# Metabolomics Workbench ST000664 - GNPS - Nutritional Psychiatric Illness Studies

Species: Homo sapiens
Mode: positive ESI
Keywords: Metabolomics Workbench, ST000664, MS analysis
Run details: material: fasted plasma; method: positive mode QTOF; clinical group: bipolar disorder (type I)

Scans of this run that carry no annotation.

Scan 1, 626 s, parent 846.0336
intense (over 30%): 547.4702 549.4762 549.4965 551.5028 573.4977 575.5084 600.5095 787.6114 | moderate (10 to 30%): 601.4861 787.5740

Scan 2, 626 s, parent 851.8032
intense (over 30%): 551.4938 552.5006 553.5082 554.5116 576.5062 577.5095 578.5136 | moderate (10 to 30%): 550.4893 579.5235 580.5269

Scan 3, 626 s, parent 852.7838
intense (over 30%): 852.7808 | moderate (10 to 30%): 552.4997 553.5056 554.5079 577.5087 578.5093 579.5131 | faint (up to 10%): 551.4911 576.5045 580.5274

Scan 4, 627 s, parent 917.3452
intense (over 30%): 612.8829 613.8901 917.3412 | moderate (10 to 30%): 611.8796 | faint (up to 10%): 610.8959 614.8939 914.4007

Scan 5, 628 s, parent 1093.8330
intense (over 30%): 237.0830 | moderate (10 to 30%): 195.0356 1093.8359 | faint (up to 10%): 116.9694 1028.8420

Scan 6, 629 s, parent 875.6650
intense (over 30%): 575.5004 576.5037 577.5156 578.5188 601.5165 602.5201 858.7606 | moderate (10 to 30%): 603.5366 604.5347 | faint (up to 10%): 840.7508

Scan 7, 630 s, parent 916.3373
intense (over 30%): 611.8794 612.8863 916.3380 | moderate (10 to 30%): 613.8912 | faint (up to 10%): 59.0630 610.8719 614.8942

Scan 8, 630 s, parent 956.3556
intense (over 30%): 956.3560 | faint (up to 10%): 59.0625 100.1131 577.5242 601.5258 611.8789 612.8806 613.8875 674.5113 699.5251

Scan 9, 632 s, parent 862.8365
intense (over 30%): 563.5013 565.5179 575.5023 577.5173 589.5169 603.5337 | moderate (10 to 30%): 591.5325 845.7573 | faint (up to 10%): 549.4859 561.4879

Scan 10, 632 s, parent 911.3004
intense (over 30%): 911.3084 | moderate (10 to 30%): 606.8483 607.8552 608.8560 609.8673 610.8746 611.8802 905.7595 | faint (up to 10%): 612.8848 829.7254

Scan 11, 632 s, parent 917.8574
intense (over 30%): 612.8833 613.8907 | moderate (10 to 30%): 614.8941 | faint (up to 10%): 59.0626 611.8806

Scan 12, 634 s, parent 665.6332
intense (over 30%): 369.3527 370.3558 | moderate (10 to 30%): 367.3357 368.3389 | faint (up to 10%): 147.1173 161.1325 648.5771

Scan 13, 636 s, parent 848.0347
intense (over 30%): 549.4968 550.4942 551.5080 573.4971 574.4861 574.5151 575.5006 575.5198 576.5165 603.5376

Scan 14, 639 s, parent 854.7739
intense (over 30%): 553.5087 554.5117 579.5245 580.5266 581.5303 | moderate (10 to 30%): 552.5055 555.5146 578.5203 | faint (up to 10%): 551.4976 577.5179

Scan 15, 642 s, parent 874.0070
intense (over 30%): 369.3503 574.4993 575.5023 576.5028 599.5115 600.5107 856.7465 | moderate (10 to 30%): 577.5202 578.5194 601.5142

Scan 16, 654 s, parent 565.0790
intense (over 30%): 371.0554 | moderate (10 to 30%): 195.0368 329.0089 | faint (up to 10%): 116.9688 268.9488 310.9976 353.0451 565.0788

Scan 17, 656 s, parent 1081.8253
intense (over 30%): 195.0360 1081.8340 | faint (up to 10%): 116.9687

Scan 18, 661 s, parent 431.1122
intense (over 30%): 195.0364 237.0833 | moderate (10 to 30%): 116.9685 | faint (up to 10%): 134.9789 431.1122

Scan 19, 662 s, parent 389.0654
intense (over 30%): 195.0361 | moderate (10 to 30%): 116.9680 371.0533 | faint (up to 10%): 134.9792 152.9888 389.0631

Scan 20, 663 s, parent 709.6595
intense (over 30%): 59.0629 709.6588

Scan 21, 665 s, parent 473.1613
intense (over 30%): 195.0360 237.0839 | moderate (10 to 30%): 116.9680 279.0955 473.1571 | faint (up to 10%): 134.9788

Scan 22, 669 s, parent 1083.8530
intense (over 30%): 195.0365 1083.8544 | faint (up to 10%): 116.9667 913.8158 1066.9893 1067.0099

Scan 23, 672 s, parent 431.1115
intense (over 30%): 195.0361 237.0828 | moderate (10 to 30%): 116.9679 | faint (up to 10%): 134.9788 431.1101

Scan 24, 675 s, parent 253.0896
intense (over 30%): 59.0629 116.9683 195.0360 | moderate (10 to 30%): 253.0897 | faint (up to 10%): 88.9389 114.9523 134.9787 152.9881

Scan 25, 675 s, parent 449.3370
intense (over 30%): 59.0630 449.3394 | moderate (10 to 30%): 195.0362 | faint (up to 10%): 59.9699 116.9683 217.0202 239.0019 255.1146 318.9821 367.1918

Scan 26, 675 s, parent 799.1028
intense (over 30%): 217.0179 411.0465 | moderate (10 to 30%): 605.0739 799.1007 | faint (up to 10%): 393.0344 587.0602 781.0836

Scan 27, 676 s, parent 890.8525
intense (over 30%): 591.5692 593.5842 617.5833 890.8448 | moderate (10 to 30%): 589.5531 873.8232 | faint (up to 10%): 575.4974 603.5305 619.5963 645.6146

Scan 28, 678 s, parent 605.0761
intense (over 30%): 217.0184 411.0440 | faint (up to 10%): 479.0381

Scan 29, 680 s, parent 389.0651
intense (over 30%): 195.0359 | moderate (10 to 30%): 116.9686 371.0539 | faint (up to 10%): 134.9789 389.0659

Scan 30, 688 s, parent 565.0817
intense (over 30%): 371.0551 | moderate (10 to 30%): 195.0360 329.0063 | faint (up to 10%): 268.9519 310.9966 353.0462 565.0765

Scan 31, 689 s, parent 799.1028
intense (over 30%): 217.0183 411.0473 | moderate (10 to 30%): 605.0761 799.1053 | faint (up to 10%): 393.0359 587.0565

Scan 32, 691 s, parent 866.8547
intense (over 30%): 565.5549 593.5865 866.8476 | moderate (10 to 30%): 621.6163 849.8295 | faint (up to 10%): 551.4979 579.5279 579.5511 781.5394 808.5770

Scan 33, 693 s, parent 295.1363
intense (over 30%): 116.9684 195.0364 237.0835 | faint (up to 10%): 134.9789 152.9897 295.1369

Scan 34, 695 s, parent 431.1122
intense (over 30%): 195.0361 237.0832 | moderate (10 to 30%): 116.9681 | faint (up to 10%): 134.9787 431.1120

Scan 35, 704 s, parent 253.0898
intense (over 30%): 59.0629 116.9684 195.0366 | moderate (10 to 30%): 253.0896 | faint (up to 10%): 88.9374 114.9531 134.9788 152.9890

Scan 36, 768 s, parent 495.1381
intense (over 30%): 259.0654 495.1411 | moderate (10 to 30%): 217.0179 301.0744 301.1429 413.2653 | faint (up to 10%): 238.9985 262.9823 434.9669 435.0323

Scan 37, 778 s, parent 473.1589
intense (over 30%): 195.0356 237.0829 | moderate (10 to 30%): 116.9683 279.0931 473.1566 | faint (up to 10%): 134.9784 413.2659

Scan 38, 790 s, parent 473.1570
intense (over 30%): 195.0363 237.0827 | moderate (10 to 30%): 116.9681 279.0931 473.1600 | faint (up to 10%): 134.9773 390.9763 413.2674

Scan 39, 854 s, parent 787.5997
intense (over 30%): 787.6030 | moderate (10 to 30%): 184.0731 | faint (up to 10%): 185.0773 551.6271 785.0622

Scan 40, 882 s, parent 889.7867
intense (over 30%): 889.7924 | moderate (10 to 30%): 804.5469 | faint (up to 10%): 59.0629 621.4893 744.4626 745.4879 807.5596

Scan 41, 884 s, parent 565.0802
intense (over 30%): 371.0541 | moderate (10 to 30%): 195.0361 329.0070 | faint (up to 10%): 310.9976 353.0453 565.0829

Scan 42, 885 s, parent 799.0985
intense (over 30%): 217.0180 411.0468 605.0748 | moderate (10 to 30%): 799.0996 | faint (up to 10%): 393.0353 587.0606

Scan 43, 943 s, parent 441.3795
intense (over 30%): 59.0629 380.9592 383.3076 441.3761 | moderate (10 to 30%): 217.0156 259.0662 261.0288 359.2383 364.1967 381.0170

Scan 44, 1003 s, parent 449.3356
intense (over 30%): 59.0628 449.3403 | faint (up to 10%): 195.0372 254.9742 255.0928 272.9728 368.3328 388.9774 389.0932 405.0125

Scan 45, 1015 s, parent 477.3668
intense (over 30%): 59.0628 477.3732 | moderate (10 to 30%): 314.9913 416.9804 417.0536 | faint (up to 10%): 195.0354 269.0382 283.1982 313.0262 460.2825

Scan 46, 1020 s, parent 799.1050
intense (over 30%): 217.0176 411.0464 605.0746 | moderate (10 to 30%): 799.1005 | faint (up to 10%): 393.0358 587.0613

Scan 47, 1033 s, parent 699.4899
intense (over 30%): 699.4943 | moderate (10 to 30%): 579.5313 601.5151 | faint (up to 10%): 120.9669 253.2468 447.2366

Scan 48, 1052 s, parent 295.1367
intense (over 30%): 116.9683 195.0363 237.0835 | faint (up to 10%): 134.9786 152.9892 295.1373

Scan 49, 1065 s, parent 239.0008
intense (over 30%): 238.9997 | moderate (10 to 30%): 116.9689 163.0757 180.9786 197.0409 | faint (up to 10%): 105.0339 117.9718 152.8904 160.9956 196.0403

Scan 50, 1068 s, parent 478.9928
intense (over 30%): 314.9861 396.9891 478.9924 | faint (up to 10%): 239.0014 332.9964 338.9666 358.9589 418.9789 420.9669 436.9817

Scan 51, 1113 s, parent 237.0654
intense (over 30%): 98.9764 116.9683 195.0362 | moderate (10 to 30%): 158.9966 159.0325 | faint (up to 10%): 88.9373 114.9526 134.9789 177.0072 219.0540

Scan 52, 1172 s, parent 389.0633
intense (over 30%): 195.0361 | moderate (10 to 30%): 116.9684 371.0542 | faint (up to 10%): 134.9789 389.0648

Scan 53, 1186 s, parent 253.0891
intense (over 30%): 59.0625 116.9681 195.0361 | moderate (10 to 30%): 253.0882 | faint (up to 10%): 88.9377 114.9529 134.9788 152.9900
